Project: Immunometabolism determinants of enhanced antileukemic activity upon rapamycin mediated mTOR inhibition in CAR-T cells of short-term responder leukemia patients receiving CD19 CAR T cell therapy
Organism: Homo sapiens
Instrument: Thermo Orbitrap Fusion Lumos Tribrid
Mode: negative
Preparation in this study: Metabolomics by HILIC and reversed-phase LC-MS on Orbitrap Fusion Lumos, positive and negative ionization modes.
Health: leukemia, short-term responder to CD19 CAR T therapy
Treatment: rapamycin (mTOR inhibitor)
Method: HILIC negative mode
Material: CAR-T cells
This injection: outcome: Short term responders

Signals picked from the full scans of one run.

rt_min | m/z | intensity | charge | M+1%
9.42 | 287.9116 | 1.1e5 | - | -
9.42 | 278.0005 | 8.6e4 | - | -
9.42 | 268.9014 | 7.4e4 | - | -
9.42 | 219.0444 | 5.7e4 | - | -
9.42 | 290.9052 | 5.0e4 | - | -
9.43 | 209.9341 | 1.6e5 | 1 | 9
9.43 | 168.9974 | 6.3e4 | - | -
9.44 | 123.9021 | 5.2e5 | - | -
9.44 | 116.0099 | 1.0e5 | - | -
9.44 | 233.9243 | 9.0e4 | - | -
9.44 | 127.8973 | 7.7e4 | - | -
9.45 | 125.8998 | 2.7e5 | - | -
9.45 | 114.9363 | 1.4e5 | - | -
9.45 | 212.9275 | 1.2e5 | - | -
9.45 | 310.9022 | 7.4e4 | - | -
9.45 | 328.9591 | 7.3e4 | - | -
9.45 | 366.8864 | 6.2e4 | - | -
9.45 | 370.8688 | 4.9e4 | - | -
9.46 | 292.8915 | 1.4e5 | - | -
9.48 | 119.0170 | 5.0e5 | - | -
9.48 | 173.0042 | 1.7e5 | - | -
9.48 | 174.9537 | 1.1e5 | - | -
9.48 | 237.9499 | 5.4e4 | - | -
9.49 | 313.9311 | 1.3e5 | - | -
9.49 | 234.9210 | 1.1e5 | - | -
9.49 | 314.9300 | 5.5e4 | - | -
9.50 | 272.8832 | 2.0e5 | - | -
9.50 | 156.9446 | 6.3e4 | - | -
9.50 | 198.9902 | 4.6e4 | - | -
9.50 | 132.9531 | 4.3e4 | - | -
9.51 | 256.9611 | 9.8e4 | - | -
9.52 | 236.9713 | 5.2e4 | - | -
9.52 | 201.9575 | 4.5e4 | - | -
9.53 | 121.0295 | 1.9e5 | - | -
9.54 | 192.9586 | 9.9e4 | - | -
9.54 | 201.0255 | 8.5e4 | 1 | 21
9.54 | 175.0012 | 6.7e4 | - | -
9.54 | 168.9141 | 5.8e4 | - | -
9.57 | 115.0037 | 2.9e5 | - | -
9.57 | 255.8805 | 4.0e4 | - | -
9.58 | 119.9470 | 2.5e5 | - | -
9.58 | 121.9440 | 9.1e4 | - | -
9.58 | 148.0485 | 4.9e5 | - | -
9.59 | 165.0593 | 4.6e4 | - | -
9.60 | 263.9498 | 5.4e5 | - | -
9.60 | 135.8948 | 2.5e5 | - | -
9.60 | 153.8687 | 2.1e5 | - | -
9.60 | 165.0651 | 1.8e5 | - | -
9.60 | 155.8657 | 1.4e5 | - | -
9.60 | 132.9002 | 1.1e5 | - | -
9.60 | 197.8080 | 1.0e5 | - | -
9.60 | 274.9754 | 8.6e4 | - | -
9.60 | 137.8919 | 7.7e4 | - | -
9.60 | 195.8110 | 7.4e4 | - | -
9.60 | 294.9443 | 5.2e4 | - | -
9.60 | 124.9840 | 4.9e4 | - | -
9.60 | 199.8050 | 4.8e4 | - | -
9.60 | 276.9723 | 4.4e4 | - | -
9.60 | 301.0169 | 4.3e4 | - | -
9.61 | 260.0710 | 3.4e5 | - | -
9.61 | 117.9287 | 3.3e5 | - | -
9.61 | 130.0510 | 1.7e5 | - | -
9.61 | 265.9469 | 1.7e5 | 1 | 11
9.61 | 195.0448 | 1.2e5 | - | -
9.61 | 221.1547 | 8.6e4 | - | -
9.61 | 247.9976 | 8.1e4 | - | -
9.61 | 236.1054 | 8.1e4 | - | -
9.61 | 213.0283 | 6.2e4 | - | -
9.61 | 88.0405 | 4.4e4 | - | -
9.61 | 312.9085 | 4.1e4 | - | -
9.62 | 293.1759 | 4.2e5 | 1 | 20
9.62 | 191.0198 | 4.2e5 | 1 | 6
9.62 | 100.9337 | 2.4e5 | - | -
9.62 | 114.9341 | 1.4e5 | - | -
9.62 | 173.0455 | 8.6e4 | - | -
9.62 | 309.1709 | 6.9e4 | - | -
9.62 | 145.0506 | 6.3e4 | - | -
9.62 | 72.0091 | 5.8e4 | - | -
9.62 | 132.9235 | 5.1e4 | - | -
9.62 | 231.0874 | 4.4e4 | - | -
9.63 | 353.1394 | 4.8e5 | 1 | 17
9.63 | 223.0337 | 4.5e5 | 1 | 10
9.63 | 394.0554 | 4.0e5 | 1 | 21
9.63 | 235.9536 | 2.8e5 | - | -
9.63 | 303.1099 | 1.4e5 | - | -
9.63 | 429.1256 | 1.3e5 | 1 | 19
9.63 | 334.0344 | 1.3e5 | 1 | 20
9.63 | 166.0720 | 1.3e5 | - | -
9.63 | 339.0399 | 1.2e5 | - | -
9.63 | 239.0076 | 1.1e5 | - | -
9.63 | 369.1133 | 1.1e5 | - | -
9.63 | 195.9058 | 1.0e5 | - | -
9.63 | 228.0281 | 9.2e4 | - | -
9.63 | 292.9463 | 8.1e4 | - | -
9.63 | 155.0099 | 7.7e4 | - | -
9.63 | 325.1845 | 6.3e4 | - | -
9.63 | 111.0201 | 6.2e4 | - | -
9.63 | 298.9418 | 4.3e4 | - | -
9.63 | 290.9481 | 4.0e4 | - | -
9.64 | 290.9688 | 2.7e5 | - | -
9.64 | 285.9999 | 2.2e5 | - | -
9.64 | 299.0198 | 1.4e5 | - | -
9.64 | 398.1237 | 6.6e4 | - | -
9.64 | 300.9389 | 6.0e4 | - | -
9.64 | 435.1426 | 5.6e4 | - | -
9.64 | 432.9537 | 5.3e4 | - | -
9.64 | 273.8831 | 5.0e4 | - | -
9.64 | 302.0548 | 4.4e4 | - | -
9.65 | 87.0088 | 3.2e5 | - | -
9.65 | 261.0629 | 2.3e5 | - | -
9.65 | 115.0401 | 2.1e5 | - | -
9.65 | 245.9837 | 1.3e5 | - | -
9.65 | 248.0815 | 1.1e5 | - | -
9.65 | 341.9661 | 9.3e4 | - | -
9.65 | 289.9924 | 7.7e4 | - | -
9.65 | 311.1688 | 5.7e4 | - | -
9.65 | 264.9506 | 5.4e4 | - | -
9.65 | 423.0537 | 4.7e4 | - | -
9.65 | 324.0677 | 4.2e4 | - | -
9.66 | 123.9021 | 3.3e5 | - | -
9.66 | 112.9226 | 3.1e5 | - | -
9.66 | 165.0680 | 2.1e5 | - | -
9.66 | 263.0520 | 1.5e5 | - | -
9.66 | 115.9208 | 1.1e5 | - | -
9.66 | 250.0526 | 8.5e4 | - | -
9.66 | 129.0194 | 6.1e4 | - | -
9.66 | 215.0924 | 4.3e4 | - | -
9.67 | 285.0993 | 7.7e4 | - | -
9.67 | 165.0902 | 5.6e4 | - | -
9.68 | 323.0643 | 2.7e5 | - | -
9.68 | 165.0196 | 1.0e5 | - | -
9.68 | 307.0863 | 5.2e4 | - | -
9.68 | 316.8903 | 4.3e4 | - | -
9.68 | 287.9788 | 4.1e4 | - | -
9.68 | 156.9975 | 1.6e5 | - | -
9.68 | 329.0813 | 4.6e4 | - | -
9.69 | 123.9021 | 2.8e5 | - | -
9.69 | 165.0685 | 1.6e5 | - | -
9.70 | 159.0663 | 6.6e4 | - | -
9.70 | 357.0618 | 4.1e4 | - | -
9.72 | 325.0890 | 1.6e5 | 1 | 11
9.72 | 298.0700 | 1.4e5 | 1 | 14
9.72 | 116.0100 | 1.4e5 | - | -
9.72 | 165.0836 | 1.2e5 | - | -
9.74 | 98.0248 | 2.0e5 | - | -
9.74 | 212.0905 | 4.8e4 | - | -
9.76 | 98.9720 | 5.3e5 | - | -
9.76 | 96.9763 | 2.6e5 | - | -
9.76 | 218.1033 | 1.3e5 | - | -
9.76 | 196.9019 | 7.7e4 | - | -
9.76 | 198.8973 | 4.9e4 | - | -
9.76 | 172.8305 | 1.5e5 | - | -
9.76 | 213.8798 | 8.0e4 | - | -
9.77 | 116.0100 | 1.6e5 | - | -
9.77 | 118.9269 | 8.0e4 | - | -
9.78 | 174.8285 | 5.8e4 | - | -
9.78 | 201.9061 | 5.3e4 | - | -
9.78 | 100.0040 | 4.8e4 | - | -
9.79 | 155.0018 | 4.7e5 | - | -
9.79 | 170.8332 | 2.8e5 | - | -
9.79 | 168.8362 | 1.8e5 | - | -
9.79 | 325.0243 | 1.3e5 | - | -
9.79 | 352.0434 | 7.4e4 | - | -
9.79 | 254.9610 | 7.1e4 | - | -
9.79 | 144.9235 | 6.8e4 | - | -
9.79 | 187.8611 | 5.1e4 | - | -
9.79 | 327.0213 | 5.0e4 | - | -
9.79 | 299.0061 | 4.4e4 | - | -
9.80 | 349.0687 | 5.8e4 | - | -
9.80 | 98.9069 | 4.3e4 | - | -
9.81 | 236.9529 | 2.1e5 | - | -
9.81 | 116.9725 | 1.6e5 | - | -
9.81 | 108.9020 | 1.1e5 | - | -
9.81 | 154.9475 | 1.1e5 | - | -
9.81 | 174.9540 | 1.0e5 | - | -
9.81 | 110.8991 | 7.8e4 | - | -
9.81 | 256.9611 | 7.1e4 | - | -
9.81 | 173.9575 | 6.1e4 | - | -
9.81 | 232.9795 | 5.4e4 | - | -
9.81 | 118.9696 | 5.4e4 | - | -
9.81 | 340.9983 | 4.4e4 | - | -
9.82 | 196.9943 | 2.5e5 | - | -
9.82 | 162.9399 | 1.4e5 | - | -
9.82 | 135.9210 | 9.6e4 | - | -
9.82 | 143.9915 | 6.5e4 | - | -
9.82 | 270.9349 | 4.5e4 | - | -
9.82 | 198.9905 | 4.1e4 | - | -
9.83 | 157.9942 | 3.7e5 | - | -
9.83 | 132.9465 | 2.9e5 | - | -
9.83 | 159.9652 | 1.8e5 | - | -
9.83 | 263.0520 | 1.7e5 | 1 | 11
9.83 | 87.0200 | 1.7e5 | - | -
9.83 | 134.9436 | 9.1e4 | - | -
9.84 | 221.0307 | 2.6e5 | - | -
9.84 | 328.9005 | 1.0e5 | - | -
9.84 | 244.0826 | 8.0e4 | - | -
9.84 | 426.8774 | 7.6e4 | - | -
9.84 | 281.1077 | 7.0e4 | - | -
9.84 | 330.8982 | 6.1e4 | - | -
9.84 | 273.9786 | 5.3e4 | - | -
9.84 | 262.0932 | 4.7e4 | - | -
9.84 | 428.8752 | 4.4e4 | - | -
9.85 | 263.0972 | 3.8e5 | 1 | 13
9.85 | 147.0676 | 6.5e4 | - | -
9.85 | 233.0867 | 5.8e4 | - | -
9.85 | 147.9466 | 5.6e4 | - | -
9.86 | 121.0295 | 1.4e5 | - | -
9.86 | 132.9295 | 5.6e4 | - | -
9.87 | 156.9969 | 4.5e5 | - | -
9.87 | 157.0026 | 1.7e5 | - | -
9.87 | 210.9626 | 7.5e4 | - | -
9.88 | 280.9655 | 7.2e4 | - | -
9.88 | 158.9808 | 5.4e4 | - | -
9.89 | 240.9522 | 2.6e5 | 1 | 9
9.89 | 356.9414 | 1.2e5 | - | -
9.89 | 454.9189 | 1.1e5 | - | -
9.89 | 156.7214 | 5.7e4 | - | -
9.89 | 163.9415 | 4.9e4 | - | -
9.89 | 324.9136 | 4.7e4 | - | -
9.89 | 159.1251 | 4.3e4 | - | -
9.90 | 436.9064 | 4.8e5 | 1 | 13
9.90 | 112.9225 | 2.7e5 | - | -
9.90 | 744.8542 | 1.6e5 | 1 | 22
9.90 | 632.8612 | 1.4e5 | 1 | 15
9.90 | 394.2520 | 9.8e4 | - | -
9.90 | 114.9205 | 9.0e4 | - | -
9.90 | 536.8822 | 8.4e4 | - | -
9.90 | 171.0065 | 7.4e4 | - | -
9.90 | 552.8967 | 7.0e4 | - | -
9.90 | 97.9773 | 5.3e4 | - | -
9.90 | 650.8744 | 5.1e4 | - | -
9.90 | 139.9757 | 4.3e4 | - | -
9.90 | 157.2617 | 4.0e4 | - | -
9.91 | 73.0295 | 4.1e5 | - | -
9.91 | 534.8836 | 2.2e5 | - | -
9.91 | 228.0643 | 2.0e5 | 1 | 8
9.91 | 128.9596 | 1.3e5 | - | -
9.91 | 187.0014 | 4.8e4 | - | -
9.91 | 730.8384 | 4.8e4 | - | -
9.91 | 146.9261 | 4.3e4 | - | -
9.91 | 154.8997 | 4.1e4 | - | -
9.92 | 130.9312 | 1.3e5 | - | -
9.93 | 101.0244 | 1.9e5 | - | -
9.94 | 129.0558 | 1.3e5 | - | -
9.95 | 221.0601 | 6.8e4 | - | -
9.96 | 123.9020 | 1.3e5 | - | -
9.97 | 87.0088 | 2.7e5 | 1 | 5
9.97 | 221.0307 | 2.4e5 | - | -
9.97 | 273.9786 | 6.6e4 | - | -
9.98 | 101.0245 | 2.9e5 | - | -
9.98 | 98.9719 | 1.4e5 | - | -
9.99 | 85.0044 | 4.9e5 | - | -
9.99 | 87.0200 | 3.0e5 | - | -
9.99 | 114.0197 | 5.9e4 | - | -
10.00 | 159.9653 | 2.2e5 | - | -
10.00 | 336.9711 | 1.1e5 | - | -
10.00 | 114.9363 | 6.7e4 | - | -
10.01 | 114.9205 | 9.2e4 | - | -
10.01 | 434.9481 | 8.6e4 | 1 | 13
10.01 | 295.0646 | 4.0e4 | - | -
10.02 | 125.8999 | 8.3e4 | - | -
10.03 | 123.9021 | 2.0e5 | - | -
10.03 | 115.0401 | 2.0e5 | - | -
10.03 | 198.9904 | 6.9e4 | - | -
10.03 | 368.9121 | 4.2e4 | - | -
10.03 | 162.9399 | 1.6e5 | - | -
10.05 | 238.9940 | 6.3e4 | - | -
10.06 | 116.0354 | 1.1e5 | - | -
10.08 | 98.0248 | 8.6e4 | - | -
10.08 | 270.9350 | 7.5e4 | - | -
10.08 | 235.0758 | 6.2e4 | - | -
10.09 | 196.9943 | 4.5e5 | - | -
10.09 | 135.9209 | 7.5e4 | - | -
10.09 | 144.9235 | 5.1e4 | - | -
10.09 | 212.9648 | 5.0e4 | - | -
10.09 | 115.9207 | 4.8e4 | - | -
10.12 | 236.9529 | 2.7e5 | - | -
10.12 | 100.9337 | 1.1e5 | - | -
10.12 | 116.0100 | 6.1e4 | - | -
10.13 | 177.0340 | 1.1e5 | - | -
10.13 | 314.9802 | 5.5e4 | - | -
10.13 | 250.9816 | 1.4e5 | - | -
10.13 | 108.9020 | 6.1e4 | - | -
10.13 | 212.9272 | 5.1e4 | - | -
10.14 | 176.9494 | 5.2e4 | - | -
10.14 | 159.9392 | 5.1e4 | - | -
10.15 | 155.0019 | 4.2e5 | - | -
10.16 | 256.9611 | 1.3e5 | - | -
10.16 | 272.8832 | 7.8e4 | - | -
10.16 | 196.9018 | 5.8e4 | - | -
10.16 | 195.9059 | 5.3e4 | - | -
10.16 | 192.9586 | 4.7e4 | - | -
10.17 | 217.0483 | 4.0e5 | 1 | 6
10.17 | 194.9059 | 3.3e5 | - | -
10.17 | 148.0438 | 1.0e5 | - | -
10.17 | 288.9088 | 9.4e4 | - | -
10.17 | 119.9470 | 9.2e4 | - | -
10.17 | 252.9784 | 6.5e4 | - | -
10.17 | 92.9281 | 5.9e4 | - | -
10.18 | 146.9660 | 4.6e5 | - | -
10.18 | 210.9313 | 2.9e5 | - | -
10.18 | 244.0674 | 9.7e4 | - | -
10.18 | 248.9734 | 7.0e4 | - | -
10.19 | 117.9287 | 1.6e5 | - | -
10.19 | 173.9575 | 1.1e5 | - | -
10.19 | 237.9497 | 7.6e4 | - | -
10.19 | 116.0100 | 6.7e4 | - | -
10.19 | 117.0557 | 6.5e4 | - | -
10.19 | 118.9269 | 4.2e4 | - | -
10.20 | 158.9391 | 4.0e5 | - | -
10.20 | 154.9475 | 2.0e5 | - | -
10.20 | 286.9120 | 2.0e5 | - | -
10.20 | 174.9540 | 1.5e5 | - | -
10.20 | 260.0710 | 1.3e5 | - | -
10.20 | 115.0037 | 1.3e5 | - | -
10.20 | 278.0005 | 1.1e5 | - | -
10.20 | 292.9459 | 7.4e4 | - | -
10.20 | 234.9210 | 6.6e4 | - | -
10.20 | 218.0604 | 6.6e4 | - | -
10.20 | 233.9243 | 6.1e4 | - | -
10.20 | 100.0041 | 5.4e4 | - | -
10.21 | 129.0558 | 1.4e5 | 1 | 8
10.21 | 325.0034 | 7.9e4 | - | -
10.23 | 352.0224 | 6.4e4 | - | -
10.24 | 232.9247 | 4.1e5 | - | -
10.24 | 349.0479 | 1.8e5 | - | -
10.24 | 232.9791 | 1.1e5 | - | -
10.24 | 292.8915 | 7.4e4 | - | -
10.24 | 310.9022 | 5.8e4 | 1 | 23
10.24 | 99.9258 | 5.7e4 | - | -
10.25 | 235.9536 | 2.9e5 | - | -
10.25 | 129.0306 | 2.8e5 | - | -
10.25 | 252.0741 | 2.5e5 | 1 | 11
10.25 | 94.9807 | 1.4e5 | - | -
10.25 | 86.0248 | 1.2e5 | - | -
10.25 | 313.9310 | 1.2e5 | - | -
10.25 | 114.9341 | 6.6e4 | - | -
10.25 | 325.1843 | 4.5e4 | - | -
10.25 | 99.9715 | 4.3e4 | - | -
10.26 | 234.9758 | 1.9e5 | - | -
10.26 | 209.9342 | 6.0e4 | - | -
10.26 | 239.9451 | 4.9e4 | - | -
10.26 | 309.0941 | 4.2e4 | - | -
10.27 | 221.0601 | 1.1e5 | - | -
10.27 | 158.9931 | 7.7e4 | - | -
10.27 | 336.0485 | 6.2e4 | - | -
10.28 | 253.0665 | 1.3e5 | 1 | 11
10.28 | 309.0295 | 8.9e4 | - | -
10.28 | 134.8947 | 7.2e4 | - | -
10.28 | 170.8332 | 7.1e4 | - | -
10.28 | 290.9688 | 6.5e4 | - | -
10.28 | 162.8391 | 5.9e4 | - | -
10.28 | 263.9498 | 5.9e4 | - | -
10.28 | 160.8421 | 5.6e4 | - | -
10.28 | 168.8363 | 5.0e4 | - | -
10.28 | 195.0448 | 5.0e4 | - | -
10.28 | 94.9251 | 4.5e4 | - | -
10.28 | 172.8305 | 4.3e4 | - | -
10.30 | 333.0739 | 1.9e5 | - | -
10.31 | 113.0244 | 3.1e5 | - | -
10.31 | 115.0401 | 2.0e5 | - | -
10.31 | 201.0255 | 1.2e5 | - | -
10.31 | 96.9697 | 1.1e5 | - | -
10.31 | 314.9289 | 6.5e4 | - | -
10.32 | 269.0813 | 1.9e5 | 1 | 9
10.32 | 191.0198 | 1.5e5 | - | -
10.33 | 218.0331 | 1.2e5 | - | -
10.33 | 232.9752 | 9.7e4 | - | -
10.33 | 236.9712 | 7.3e4 | - | -
10.33 | 121.0295 | 1.8e5 | - | -
10.33 | 99.0088 | 8.9e4 | - | -
10.33 | 211.0758 | 6.9e4 | - | -
10.33 | 261.9786 | 5.7e4 | - | -
10.33 | 270.9261 | 5.0e4 | - | -
10.34 | 144.0302 | 4.8e5 | 1 | 5
10.34 | 82.0298 | 9.4e4 | - | -
10.35 | 126.0197 | 4.2e5 | 1 | 7
10.35 | 115.0401 | 2.1e5 | - | -
10.35 | 134.8653 | 6.1e4 | - | -
10.35 | 226.0333 | 4.6e4 | - | -
10.36 | 165.0193 | 2.6e5 | 1 | 8
10.36 | 250.0867 | 1.1e5 | 1 | 13
10.36 | 132.8679 | 9.7e4 | - | -
10.36 | 159.0663 | 8.2e4 | - | -
10.36 | 114.9206 | 8.1e4 | - | -
10.36 | 78.9591 | 4.9e4 | - | -
10.36 | 337.0543 | 4.5e4 | - | -
10.37 | 88.0040 | 2.3e5 | - | -
10.37 | 131.0350 | 2.3e5 | - | -
10.37 | 254.9609 | 1.7e5 | - | -
10.37 | 103.0037 | 1.4e5 | - | -
10.37 | 268.0676 | 7.6e4 | - | -
10.37 | 129.0193 | 5.3e4 | - | -
10.37 | 348.0158 | 4.2e4 | - | -
10.38 | 170.0071 | 1.3e5 | - | -
10.38 | 72.9931 | 1.2e5 | - | -
10.38 | 299.0061 | 1.2e5 | - | -
10.38 | 276.9428 | 4.8e4 | - | -
10.38 | 336.9642 | 4.7e4 | - | -
10.38 | 356.0900 | 4.1e4 | - | -
